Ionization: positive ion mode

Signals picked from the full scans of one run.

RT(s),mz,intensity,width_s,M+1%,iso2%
1158,146.939,1.7e1,4,-,-
1158,453.797,8.1e0,5,-,-
1158,128.957,2.6e1,4,-,-
1159,155.010,2.7e1,10,-,-
1159,236.942,5.1e0,4,-,-
1159,130.972,2.0e1,4,-,-
1159,241.892,1.4e1,6,-,-
1160,139.969,2.5e1,6,-,-
1160,186.969,1.7e1,4,-,-
1160,139.034,4.1e0,4,-,-
1161,135.949,3.3e1,5,-,-
1163,186.993,7.1e0,4,-,-
1163,101.966,6.1e0,4,-,-
1163,158.965,3.7e1,3,-,-
1163,146.949,1.2e1,5,-,-
1168,130.970,2.6e1,5,-,-
1168,139.972,1.8e1,4,-,-
